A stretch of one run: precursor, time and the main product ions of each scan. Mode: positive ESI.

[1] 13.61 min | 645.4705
124.087, 9 | 132.035, 10 | 133.097, 10 | 137.059, 11 | 161.130, 9 | 165.077, 11 | 166.086, 11 | 177.113, 9 | 200.088, 9 | 201.057, 12 | 209.149, 10 | 253.203, 9 | 275.181, 9 | 287.167, 10 | 322.190, 9 | 323.180, 9 | 331.252, 9 | 333.242, 11 | 339.167, 10 | 343.312, 10 | 353.217, 9 | 363.202, 10 | 367.223, 10 | 376.241, 10 | 403.227, 9 | 408.171, 10 | 428.271, 9 | 446.705, 12 | 460.067, 10 | 587.540, 10 | 629.448, 11 | 633.798, 9 | 642.453, 25 | 643.457, 33 | 643.826, 10 | 645.473, 100

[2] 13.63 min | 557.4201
92.071, 2 | 101.068, 3 | 109.097, 2 | 147.103, 2 | 173.124, 2 | 176.152, 2 | 176.908, 2 | 203.119, 2 | 203.163, 2 | 209.117, 3 | 247.072, 2 | 253.028, 2 | 257.073, 2 | 273.248, 2 | 279.138, 2 | 283.027, 2 | 291.113, 2 | 300.270, 2 | 310.184, 3 | 319.260, 2 | 379.010, 3 | 409.980, 2 | 417.370, 2 | 421.123, 2 | 425.310, 2 | 440.100, 2 | 448.479, 2 | 448.985, 3 | 451.773, 2 | 452.110, 2 | 475.066, 2 | 476.393, 2 | 520.657, 2 | 555.368, 4 | 555.504, 4 | 557.422, 100

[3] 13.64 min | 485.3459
101.056, 6 | 126.081, 8 | 165.009, 6 | 175.030, 6 | 175.133, 9 | 179.066, 8 | 180.100, 7 | 186.999, 6 | 187.029, 6 | 205.093, 8 | 208.204, 7 | 216.032, 7 | 229.181, 7 | 238.991, 7 | 256.277, 6 | 279.324, 8 | 286.048, 7 | 291.049, 7 | 302.136, 7 | 315.090, 7 | 322.165, 6 | 345.156, 6 | 369.111, 7 | 373.225, 7 | 410.882, 8 | 420.984, 6 | 429.354, 8 | 441.293, 7 | 442.100, 8 | 478.869, 6 | 482.440, 7 | 483.270, 6 | 483.328, 32 | 483.453, 12 | 483.491, 8 | 485.345, 100

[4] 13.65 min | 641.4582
76.930, 11 | 117.064, 10 | 175.106, 12 | 176.979, 9 | 177.110, 10 | 188.093, 10 | 193.115, 9 | 205.113, 9 | 227.127, 10 | 236.139, 9 | 248.120, 9 | 249.958, 9 | 261.133, 10 | 279.156, 10 | 290.181, 11 | 303.194, 10 | 319.342, 11 | 323.197, 10 | 324.155, 11 | 330.211, 12 | 331.202, 16 | 348.220, 14 | 352.037, 10 | 374.081, 10 | 441.264, 9 | 468.301, 14 | 477.313, 10 | 513.853, 11 | 534.334, 9 | 554.470, 10 | 581.494, 11 | 600.382, 10 | 638.531, 11 | 639.366, 12 | 639.430, 27 | 641.452, 100

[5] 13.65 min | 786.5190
117.089, 7 | 135.118, 6 | 157.114, 8 | 159.136, 6 | 175.128, 8 | 176.129, 7 | 177.110, 11 | 180.094, 8 | 186.123, 12 | 187.118, 6 | 206.136, 6 | 215.132, 6 | 222.991, 7 | 233.170, 8 | 279.214, 6 | 329.214, 6 | 387.254, 6 | 389.243, 12 | 429.267, 10 | 447.271, 7 | 455.066, 6 | 505.324, 15 | 546.328, 6 | 563.352, 12 | 564.347, 6 | 565.316, 6 | 581.720, 6 | 618.494, 6 | 621.405, 18 | 622.404, 8 | 667.445, 6 | 679.444, 10 | 699.333, 6 | 766.153, 6 | 780.819, 6 | 786.513, 100

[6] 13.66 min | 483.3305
66.009, 8 | 77.099, 6 | 107.966, 5 | 109.098, 7 | 133.078, 6 | 167.017, 7 | 184.883, 11 | 185.136, 6 | 191.144, 7 | 195.031, 6 | 198.001, 7 | 201.084, 5 | 206.082, 6 | 215.065, 6 | 223.104, 6 | 226.199, 5 | 253.060, 5 | 263.254, 7 | 266.830, 6 | 308.066, 6 | 315.387, 7 | 329.055, 7 | 337.266, 7 | 349.200, 8 | 374.446, 6 | 383.271, 7 | 399.181, 7 | 405.905, 7 | 440.333, 7 | 443.099, 6 | 445.311, 6 | 480.327, 6 | 480.556, 9 | 481.250, 23 | 481.340, 7 | 483.331, 100

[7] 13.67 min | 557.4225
68.966, 4 | 101.070, 4 | 114.053, 4 | 144.021, 4 | 161.128, 4 | 163.102, 3 | 166.099, 3 | 171.107, 3 | 184.885, 4 | 191.175, 4 | 202.078, 4 | 231.083, 3 | 242.838, 3 | 253.136, 4 | 267.138, 4 | 270.273, 6 | 287.189, 3 | 294.074, 4 | 298.076, 3 | 302.288, 4 | 353.698, 5 | 364.315, 4 | 371.134, 3 | 397.004, 4 | 397.135, 3 | 421.311, 4 | 439.287, 3 | 455.307, 4 | 463.697, 4 | 466.101, 4 | 515.427, 5 | 519.424, 3 | 526.218, 3 | 555.269, 6 | 555.382, 5 | 557.421, 100

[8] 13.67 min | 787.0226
117.046, 7 | 118.086, 6 | 146.092, 6 | 168.100, 7 | 235.144, 7 | 289.217, 6 | 314.195, 6 | 357.260, 7 | 389.228, 9 | 407.168, 6 | 422.376, 8 | 447.274, 8 | 448.231, 7 | 461.030, 7 | 474.364, 6 | 486.243, 6 | 500.277, 6 | 505.322, 12 | 506.331, 6 | 562.340, 8 | 563.369, 9 | 564.366, 7 | 578.550, 7 | 580.335, 6 | 601.863, 7 | 619.344, 6 | 648.388, 10 | 649.461, 7 | 691.188, 9 | 730.980, 7 | 737.474, 9 | 737.616, 9 | 756.085, 7 | 769.259, 6 | 777.629, 8 | 787.019, 100

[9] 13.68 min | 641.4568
111.113, 9 | 120.109, 10 | 133.843, 9 | 139.030, 10 | 150.086, 10 | 157.114, 8 | 164.922, 9 | 179.101, 8 | 180.081, 8 | 200.760, 8 | 209.118, 8 | 235.121, 10 | 241.156, 9 | 247.081, 9 | 248.173, 10 | 249.141, 12 | 259.158, 11 | 259.196, 13 | 268.814, 8 | 315.073, 9 | 333.229, 9 | 362.924, 10 | 383.882, 8 | 397.206, 11 | 427.424, 12 | 438.259, 9 | 450.118, 9 | 481.250, 13 | 545.729, 10 | 565.345, 9 | 566.475, 9 | 594.852, 10 | 639.058, 9 | 639.374, 10 | 639.436, 35 | 641.455, 100

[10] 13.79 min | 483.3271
126.981, 4 | 138.066, 5 | 175.988, 5 | 186.108, 4 | 186.998, 4 | 193.101, 4 | 206.155, 4 | 207.121, 4 | 211.975, 6 | 214.137, 4 | 217.096, 6 | 227.028, 4 | 228.975, 4 | 252.080, 5 | 252.266, 4 | 254.282, 4 | 261.078, 4 | 264.257, 4 | 272.798, 4 | 290.804, 5 | 308.107, 5 | 330.228, 4 | 331.808, 4 | 332.761, 4 | 338.997, 4 | 345.225, 4 | 349.177, 5 | 370.272, 4 | 405.096, 5 | 434.347, 5 | 438.266, 4 | 439.329, 7 | 441.311, 7 | 442.301, 4 | 481.253, 11 | 483.329, 100

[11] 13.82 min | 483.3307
93.073, 16 | 103.051, 12 | 106.035, 14 | 109.100, 14 | 137.077, 12 | 139.999, 11 | 146.949, 11 | 158.955, 15 | 159.085, 11 | 160.105, 11 | 166.090, 14 | 171.108, 12 | 172.029, 11 | 179.814, 19 | 221.900, 11 | 230.184, 12 | 240.983, 10 | 254.792, 11 | 264.253, 10 | 266.145, 11 | 282.262, 11 | 283.243, 11 | 297.017, 14 | 297.961, 26 | 326.202, 12 | 329.152, 11 | 387.043, 13 | 403.055, 12 | 421.323, 12 | 428.760, 12 | 439.344, 15 | 441.292, 13 | 480.445, 13 | 481.251, 38 | 481.550, 16 | 483.327, 100

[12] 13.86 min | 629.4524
97.064, 11 | 145.097, 11 | 167.132, 10 | 185.891, 14 | 193.032, 13 | 246.130, 11 | 255.218, 10 | 257.178, 12 | 259.171, 11 | 271.212, 10 | 280.981, 10 | 304.188, 11 | 308.164, 13 | 317.209, 13 | 321.249, 11 | 329.182, 11 | 334.203, 12 | 335.215, 10 | 343.139, 12 | 351.240, 15 | 352.201, 10 | 354.768, 11 | 365.291, 12 | 366.698, 13 | 380.203, 10 | 395.299, 10 | 472.285, 10 | 483.067, 12 | 487.033, 10 | 507.269, 11 | 552.287, 15 | 569.445, 12 | 622.420, 11 | 625.976, 12 | 627.427, 27 | 629.460, 100

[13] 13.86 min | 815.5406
78.076, 6 | 157.119, 7 | 158.960, 7 | 175.133, 7 | 178.121, 6 | 185.883, 8 | 186.110, 7 | 208.202, 8 | 215.136, 7 | 219.093, 7 | 219.122, 8 | 234.170, 7 | 245.154, 6 | 251.179, 7 | 273.156, 7 | 290.161, 7 | 316.981, 8 | 331.150, 7 | 345.223, 7 | 371.230, 7 | 389.346, 7 | 447.268, 15 | 447.300, 7 | 509.218, 7 | 524.797, 7 | 563.374, 8 | 607.362, 8 | 613.393, 8 | 621.395, 7 | 650.445, 7 | 679.421, 6 | 756.528, 7 | 758.196, 7 | 811.438, 7 | 813.843, 8 | 815.533, 100

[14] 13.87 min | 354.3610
63.054, 3 | 97.065, 3 | 116.101, 3 | 121.034, 4 | 128.104, 3 | 130.121, 3 | 133.096, 5 | 133.969, 3 | 141.008, 3 | 161.128, 3 | 172.027, 4 | 172.157, 4 | 176.002, 3 | 179.175, 4 | 180.153, 3 | 186.178, 3 | 200.189, 4 | 213.158, 3 | 216.073, 3 | 216.096, 3 | 231.137, 3 | 242.232, 4 | 247.991, 3 | 282.245, 3 | 284.284, 55 | 284.343, 4 | 285.289, 9 | 293.321, 3 | 295.825, 3 | 296.140, 3 | 297.068, 3 | 311.182, 3 | 341.274, 3 | 344.967, 3 | 352.340, 4 | 354.362, 100

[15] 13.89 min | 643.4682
109.102, 12 | 124.074, 10 | 137.091, 10 | 146.104, 10 | 150.105, 11 | 151.063, 9 | 152.074, 10 | 189.149, 10 | 201.795, 11 | 212.056, 10 | 221.146, 12 | 249.135, 24 | 265.247, 11 | 277.145, 10 | 278.142, 11 | 319.175, 10 | 320.203, 9 | 331.209, 13 | 333.219, 14 | 338.237, 10 | 349.215, 16 | 350.235, 24 | 357.277, 11 | 371.309, 10 | 393.009, 11 | 435.147, 10 | 438.266, 10 | 490.786, 11 | 573.816, 9 | 576.529, 11 | 640.279, 10 | 640.433, 16 | 641.457, 100 | 641.524, 15 | 641.587, 10 | 643.467, 95

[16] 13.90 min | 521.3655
115.965, 13 | 124.089, 14 | 134.061, 13 | 137.047, 10 | 139.109, 11 | 161.121, 11 | 164.911, 12 | 166.872, 13 | 177.126, 13 | 181.950, 13 | 190.895, 13 | 225.101, 72 | 225.165, 15 | 226.103, 10 | 245.107, 10 | 250.042, 10 | 253.066, 10 | 270.112, 10 | 291.099, 11 | 293.181, 10 | 297.962, 10 | 315.150, 10 | 337.101, 13 | 350.170, 10 | 354.075, 13 | 356.255, 12 | 360.070, 10 | 385.179, 10 | 399.165, 11 | 422.367, 11 | 440.095, 11 | 451.366, 15 | 508.710, 11 | 518.268, 10 | 519.279, 15 | 521.366, 100

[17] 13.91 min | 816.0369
56.069, 6 | 99.075, 6 | 117.086, 6 | 157.103, 7 | 173.149, 6 | 175.125, 9 | 176.127, 10 | 186.117, 9 | 215.159, 6 | 234.163, 10 | 264.173, 6 | 303.879, 6 | 415.269, 7 | 425.240, 6 | 433.278, 6 | 435.271, 7 | 445.269, 6 | 447.281, 17 | 452.774, 7 | 454.764, 6 | 461.072, 6 | 467.286, 7 | 505.317, 8 | 512.325, 6 | 561.333, 7 | 576.877, 7 | 577.343, 7 | 621.402, 14 | 677.423, 6 | 725.523, 6 | 737.474, 9 | 795.526, 10 | 808.604, 10 | 813.087, 6 | 813.529, 10 | 816.031, 100

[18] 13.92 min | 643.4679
135.118, 10 | 141.116, 9 | 152.072, 11 | 155.176, 8 | 166.082, 8 | 168.107, 10 | 177.100, 8 | 177.156, 9 | 191.100, 9 | 233.143, 9 | 249.185, 10 | 261.135, 9 | 262.142, 10 | 282.178, 10 | 283.097, 12 | 293.175, 9 | 307.277, 9 | 332.215, 12 | 335.206, 12 | 346.197, 11 | 350.230, 18 | 351.253, 8 | 357.275, 11 | 359.233, 10 | 428.965, 9 | 460.790, 8 | 475.182, 8 | 475.277, 9 | 498.300, 11 | 507.326, 9 | 640.438, 13 | 640.589, 13 | 641.284, 8 | 641.450, 87 | 641.554, 9 | 643.471, 100

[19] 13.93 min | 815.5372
99.938, 5 | 115.070, 7 | 137.100, 6 | 157.094, 5 | 157.117, 9 | 159.130, 5 | 175.129, 12 | 186.116, 7 | 219.119, 5 | 225.775, 6 | 233.159, 7 | 234.172, 5 | 253.842, 6 | 274.880, 6 | 291.215, 8 | 297.212, 5 | 389.238, 8 | 395.161, 7 | 427.251, 7 | 445.272, 5 | 446.272, 6 | 447.276, 6 | 448.273, 9 | 460.309, 6 | 473.953, 5 | 505.300, 6 | 562.337, 7 | 563.356, 8 | 574.836, 5 | 621.398, 6 | 679.433, 6 | 717.468, 6 | 763.893, 6 | 796.528, 5 | 809.753, 6 | 815.536, 100

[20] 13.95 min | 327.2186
111.015, 9 | 111.067, 9 | 115.961, 11 | 117.955, 21 | 119.972, 15 | 137.126, 10 | 143.005, 13 | 148.081, 13 | 165.106, 10 | 185.052, 11 | 187.149, 11 | 189.103, 9 | 199.880, 10 | 202.859, 9 | 211.106, 10 | 215.880, 18 | 217.868, 8 | 221.867, 10 | 228.883, 11 | 229.097, 11 | 230.845, 12 | 230.911, 10 | 235.879, 12 | 243.868, 10 | 253.909, 11 | 258.282, 8 | 282.125, 8 | 282.172, 9 | 287.159, 9 | 287.206, 10 | 293.077, 11 | 299.128, 9 | 300.246, 12 | 325.202, 25 | 325.316, 11 | 327.218, 100

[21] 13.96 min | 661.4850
98.980, 12 | 137.101, 17 | 149.109, 13 | 203.151, 13 | 209.118, 11 | 212.034, 12 | 215.128, 12 | 215.177, 13 | 223.018, 14 | 237.142, 12 | 255.212, 14 | 279.235, 14 | 286.809, 12 | 311.271, 12 | 333.215, 12 | 343.206, 12 | 349.130, 13 | 351.252, 26 | 357.264, 11 | 363.140, 14 | 368.898, 14 | 385.068, 12 | 409.723, 12 | 422.916, 12 | 427.305, 12 | 446.134, 12 | 458.286, 12 | 466.274, 13 | 470.343, 15 | 484.340, 14 | 496.785, 12 | 525.269, 16 | 652.759, 13 | 659.335, 11 | 659.461, 100 | 661.482, 92

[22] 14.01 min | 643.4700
96.015, 7 | 135.111, 7 | 149.130, 11 | 161.128, 7 | 185.120, 7 | 193.107, 10 | 198.032, 7 | 208.138, 9 | 249.137, 24 | 250.149, 7 | 259.200, 8 | 263.222, 7 | 277.162, 7 | 277.201, 7 | 279.155, 7 | 294.968, 7 | 316.233, 8 | 318.998, 7 | 320.121, 7 | 331.218, 8 | 333.216, 6 | 333.241, 15 | 349.238, 6 | 411.898, 7 | 433.217, 8 | 446.280, 7 | 485.354, 9 | 516.149, 7 | 519.274, 7 | 532.300, 7 | 640.420, 8 | 640.442, 8 | 640.931, 9 | 641.303, 11 | 641.458, 56 | 643.472, 100

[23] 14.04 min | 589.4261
134.099, 14 | 135.103, 13 | 141.121, 11 | 149.125, 22 | 165.088, 12 | 177.127, 10 | 180.105, 12 | 226.217, 12 | 236.035, 15 | 236.169, 12 | 252.100, 15 | 261.239, 10 | 264.259, 19 | 265.225, 11 | 282.269, 12 | 301.156, 13 | 308.285, 12 | 313.199, 13 | 325.318, 20 | 333.266, 10 | 347.109, 11 | 358.665, 11 | 373.216, 12 | 405.365, 12 | 422.201, 11 | 462.226, 12 | 464.126, 11 | 479.065, 10 | 497.973, 12 | 525.818, 11 | 545.426, 11 | 545.479, 15 | 554.391, 10 | 570.081, 15 | 587.410, 20 | 589.423, 100

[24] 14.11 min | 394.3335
107.065, 1 | 124.069, 1 | 133.082, 1 | 133.940, 1 | 134.091, 16 | 135.095, 2 | 136.092, 1 | 150.122, 1 | 151.078, 1 | 156.974, 1 | 159.962, 1 | 166.983, 1 | 177.106, 1 | 203.150, 1 | 210.122, 1 | 257.072, 1 | 278.113, 1 | 278.859, 1 | 282.207, 2 | 284.071, 1 | 284.138, 1 | 316.164, 1 | 322.079, 1 | 322.245, 1 | 322.304, 1 | 323.245, 4 | 329.217, 1 | 347.053, 1 | 349.218, 1 | 351.175, 1 | 387.829, 1 | 392.389, 1 | 394.334, 100

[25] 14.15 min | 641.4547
117.055, 8 | 165.081, 8 | 167.868, 7 | 189.150, 7 | 201.164, 7 | 202.078, 9 | 216.091, 8 | 221.116, 7 | 233.167, 8 | 240.129, 7 | 249.161, 7 | 253.236, 8 | 263.132, 9 | 265.125, 8 | 271.185, 8 | 273.140, 7 | 286.189, 7 | 332.012, 8 | 332.218, 7 | 333.219, 8 | 345.234, 8 | 347.202, 13 | 348.219, 14 | 350.234, 13 | 438.758, 9 | 447.310, 8 | 447.937, 8 | 455.957, 8 | 570.323, 7 | 609.434, 11 | 629.706, 7 | 638.477, 7 | 638.521, 8 | 639.432, 30 | 639.782, 8 | 641.456, 100

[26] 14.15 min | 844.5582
117.093, 11 | 157.076, 9 | 157.094, 10 | 159.138, 10 | 167.114, 7 | 175.125, 16 | 176.136, 8 | 186.119, 8 | 218.908, 7 | 244.160, 7 | 273.167, 9 | 293.703, 8 | 360.233, 7 | 373.082, 7 | 389.250, 11 | 430.277, 7 | 447.276, 22 | 454.295, 7 | 489.058, 9 | 499.269, 7 | 564.461, 7 | 584.360, 9 | 619.394, 12 | 621.397, 15 | 657.378, 8 | 679.455, 20 | 689.428, 8 | 739.447, 9 | 796.505, 9 | 800.504, 7 | 803.538, 8 | 806.527, 8 | 830.141, 7 | 839.094, 7 | 842.244, 8 | 844.561, 100

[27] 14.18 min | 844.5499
47.897, 10 | 76.894, 8 | 117.087, 9 | 153.089, 8 | 157.098, 10 | 157.108, 8 | 175.125, 12 | 213.074, 8 | 215.133, 10 | 223.877, 10 | 255.158, 10 | 273.179, 8 | 342.212, 9 | 349.249, 8 | 389.255, 14 | 395.742, 10 | 413.118, 8 | 448.278, 8 | 505.324, 17 | 506.334, 9 | 563.346, 12 | 564.361, 10 | 603.362, 9 | 605.415, 9 | 619.409, 9 | 621.382, 9 | 622.386, 13 | 640.834, 10 | 680.432, 8 | 690.750, 9 | 719.494, 8 | 768.665, 8 | 775.796, 8 | 795.512, 11 | 842.558, 8 | 844.554, 100

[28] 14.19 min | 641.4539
101.070, 9 | 145.099, 8 | 149.072, 8 | 151.113, 9 | 157.103, 9 | 172.116, 8 | 203.207, 8 | 204.109, 8 | 210.108, 9 | 246.208, 8 | 249.146, 9 | 259.200, 8 | 261.142, 12 | 262.133, 8 | 273.137, 8 | 298.193, 9 | 315.213, 9 | 335.203, 8 | 343.239, 8 | 343.865, 8 | 347.206, 16 | 348.207, 8 | 381.064, 8 | 401.481, 9 | 409.337, 8 | 415.003, 9 | 415.242, 8 | 415.744, 10 | 453.173, 9 | 487.315, 9 | 511.127, 8 | 511.954, 13 | 609.408, 8 | 639.380, 14 | 639.444, 41 | 641.461, 100

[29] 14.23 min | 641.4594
134.104, 7 | 144.103, 6 | 166.088, 8 | 175.104, 7 | 186.106, 8 | 187.141, 14 | 195.087, 6 | 203.094, 7 | 209.109, 11 | 215.998, 7 | 221.105, 10 | 222.120, 12 | 235.115, 6 | 258.091, 7 | 261.105, 6 | 261.140, 8 | 286.059, 7 | 295.078, 7 | 307.216, 7 | 310.087, 6 | 315.176, 7 | 321.224, 16 | 322.243, 12 | 323.241, 6 | 331.205, 8 | 338.147, 7 | 347.214, 11 | 348.219, 7 | 350.238, 8 | 363.054, 6 | 443.360, 7 | 500.346, 6 | 581.491, 8 | 584.481, 7 | 639.451, 15 | 641.456, 100

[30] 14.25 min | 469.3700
120.965, 10 | 147.004, 8 | 157.109, 8 | 158.960, 9 | 159.970, 8 | 170.996, 9 | 184.972, 10 | 189.049, 10 | 190.895, 9 | 205.073, 8 | 213.115, 9 | 214.062, 11 | 257.883, 11 | 260.055, 14 | 264.976, 8 | 279.890, 10 | 285.108, 8 | 301.124, 11 | 307.227, 12 | 316.179, 8 | 317.197, 9 | 348.659, 9 | 385.224, 8 | 397.183, 10 | 398.214, 12 | 409.189, 10 | 410.166, 8 | 423.043, 8 | 423.358, 8 | 449.061, 8 | 449.091, 8 | 450.351, 9 | 467.236, 10 | 467.337, 9 | 467.459, 10 | 469.375, 100

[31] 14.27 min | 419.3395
93.066, 4 | 96.960, 5 | 98.974, 4 | 115.952, 3 | 118.866, 4 | 125.058, 8 | 146.979, 4 | 149.979, 3 | 153.049, 100 | 154.053, 15 | 155.043, 4 | 155.060, 3 | 167.058, 3 | 181.961, 3 | 189.008, 4 | 203.029, 5 | 204.040, 5 | 209.109, 4 | 219.055, 4 | 221.046, 9 | 228.045, 4 | 275.102, 3 | 313.234, 4 | 321.135, 7 | 321.178, 3 | 322.133, 6 | 326.296, 3 | 328.173, 4 | 331.038, 4 | 335.261, 3 | 365.239, 3 | 375.239, 4 | 383.820, 4 | 417.095, 3 | 417.249, 3 | 419.342, 9

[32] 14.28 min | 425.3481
105.067, 10 | 112.988, 10 | 135.086, 12 | 142.991, 9 | 145.013, 10 | 145.097, 13 | 159.995, 10 | 162.058, 11 | 170.991, 11 | 171.970, 16 | 174.022, 12 | 174.986, 10 | 175.009, 19 | 176.977, 12 | 177.081, 10 | 177.978, 10 | 184.987, 12 | 186.011, 10 | 188.964, 11 | 191.021, 11 | 191.100, 10 | 206.965, 9 | 215.052, 13 | 237.096, 9 | 243.077, 13 | 257.226, 10 | 321.374, 12 | 325.291, 11 | 327.144, 10 | 343.176, 9 | 345.131, 10 | 359.202, 11 | 366.116, 10 | 378.376, 10 | 384.159, 12 | 425.351, 100

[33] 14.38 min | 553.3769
95.082, 12 | 141.093, 13 | 147.000, 16 | 167.061, 12 | 191.085, 18 | 228.123, 12 | 231.084, 12 | 252.985, 12 | 263.197, 13 | 277.776, 12 | 284.253, 12 | 297.035, 12 | 298.331, 11 | 302.192, 12 | 312.170, 11 | 312.219, 20 | 313.172, 100 | 314.051, 13 | 314.176, 21 | 325.152, 13 | 328.231, 13 | 339.127, 11 | 343.774, 12 | 370.416, 12 | 376.223, 12 | 379.236, 13 | 381.030, 12 | 381.768, 13 | 425.213, 11 | 448.443, 12 | 449.171, 13 | 492.538, 12 | 551.171, 12 | 551.321, 16 | 551.614, 21 | 553.372, 60

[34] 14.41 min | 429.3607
103.051, 5 | 123.073, 6 | 135.079, 5 | 137.094, 10 | 139.069, 5 | 149.093, 12 | 151.072, 8 | 159.108, 5 | 163.070, 5 | 163.107, 23 | 165.085, 100 | 166.087, 15 | 167.067, 7 | 173.125, 7 | 175.065, 7 | 175.106, 8 | 177.085, 14 | 177.120, 14 | 186.107, 7 | 187.105, 5 | 189.082, 8 | 189.122, 7 | 191.098, 15 | 193.119, 6 | 201.119, 6 | 203.097, 6 | 205.116, 7 | 215.140, 6 | 219.131, 14 | 220.131, 8 | 233.147, 7 | 275.196, 7 | 289.205, 6 | 303.230, 5 | 427.328, 7 | 429.362, 22

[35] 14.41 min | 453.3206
62.082, 3 | 137.889, 4 | 169.001, 4 | 187.031, 100 | 187.080, 9 | 188.036, 20 | 189.034, 12 | 201.009, 4 | 205.038, 6 | 215.029, 3 | 217.124, 3 | 218.908, 3 | 246.096, 3 | 285.102, 3 | 315.190, 3 | 316.133, 3 | 352.224, 4 | 393.717, 3 | 404.046, 4 | 434.460, 3 | 453.317, 17

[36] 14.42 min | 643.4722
158.963, 9 | 184.882, 8 | 187.138, 9 | 189.169, 10 | 199.094, 12 | 201.060, 10 | 214.004, 10 | 229.118, 8 | 237.093, 8 | 240.993, 9 | 307.150, 11 | 319.180, 10 | 323.305, 8 | 324.296, 11 | 330.204, 8 | 331.281, 10 | 332.211, 9 | 348.215, 9 | 349.038, 10 | 439.242, 9 | 441.374, 9 | 473.085, 10 | 475.350, 16 | 511.802, 10 | 525.244, 9 | 527.328, 11 | 541.157, 10 | 546.864, 11 | 568.593, 11 | 575.366, 12 | 576.388, 9 | 624.719, 9 | 640.473, 11 | 641.325, 11 | 641.469, 36 | 643.474, 100

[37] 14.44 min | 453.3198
110.099, 3 | 187.030, 100 | 188.033, 10 | 205.040, 5 | 315.168, 4 | 453.317, 11

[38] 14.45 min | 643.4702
137.098, 6 | 144.067, 6 | 147.130, 6 | 154.911, 6 | 163.074, 7 | 165.162, 7 | 213.149, 6 | 232.985, 6 | 237.212, 5 | 256.207, 5 | 298.279, 5 | 312.263, 6 | 321.225, 5 | 323.241, 6 | 327.219, 12 | 327.255, 6 | 331.237, 6 | 349.205, 6 | 351.246, 6 | 365.250, 14 | 377.900, 6 | 409.187, 5 | 413.299, 5 | 438.255, 6 | 438.284, 6 | 473.067, 6 | 473.261, 5 | 475.317, 7 | 484.466, 5 | 498.891, 9 | 536.196, 7 | 599.350, 6 | 625.533, 6 | 641.299, 9 | 641.456, 24 | 643.475, 100

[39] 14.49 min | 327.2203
104.994, 10 | 115.965, 9 | 118.966, 10 | 126.052, 10 | 133.099, 9 | 136.074, 10 | 157.071, 8 | 164.066, 9 | 165.108, 9 | 175.138, 12 | 184.159, 11 | 190.893, 11 | 192.864, 9 | 197.868, 12 | 207.116, 14 | 215.883, 14 | 215.913, 12 | 220.874, 10 | 229.874, 10 | 230.855, 19 | 235.895, 11 | 238.873, 11 | 243.882, 11 | 245.859, 8 | 261.892, 9 | 266.126, 10 | 270.087, 10 | 282.149, 8 | 285.138, 8 | 289.018, 9 | 311.155, 8 | 312.317, 10 | 315.868, 17 | 325.159, 11 | 325.202, 35 | 327.220, 100

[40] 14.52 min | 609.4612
79.978, 13 | 133.979, 9 | 177.127, 8 | 183.202, 10 | 190.132, 8 | 206.870, 9 | 251.170, 7 | 259.219, 10 | 292.074, 10 | 293.175, 9 | 300.015, 8 | 305.928, 9 | 306.283, 8 | 313.216, 7 | 322.233, 7 | 324.331, 9 | 327.218, 100 | 327.280, 9 | 328.220, 22 | 328.263, 10 | 329.238, 16 | 350.018, 11 | 354.083, 8 | 355.323, 9 | 371.196, 7 | 378.790, 8 | 439.262, 7 | 445.341, 7 | 520.167, 8 | 524.437, 8 | 553.442, 8 | 577.853, 10 | 607.326, 9 | 607.375, 8 | 607.438, 12 | 609.463, 20

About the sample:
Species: Homo sapiens
Acquired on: maXis
Study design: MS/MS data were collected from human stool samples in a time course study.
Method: maXis instrument, MS/MS
Material: stool
Title: Human Stool Study from Human Stool
Keywords: Human, Time Course, Stool
Accession: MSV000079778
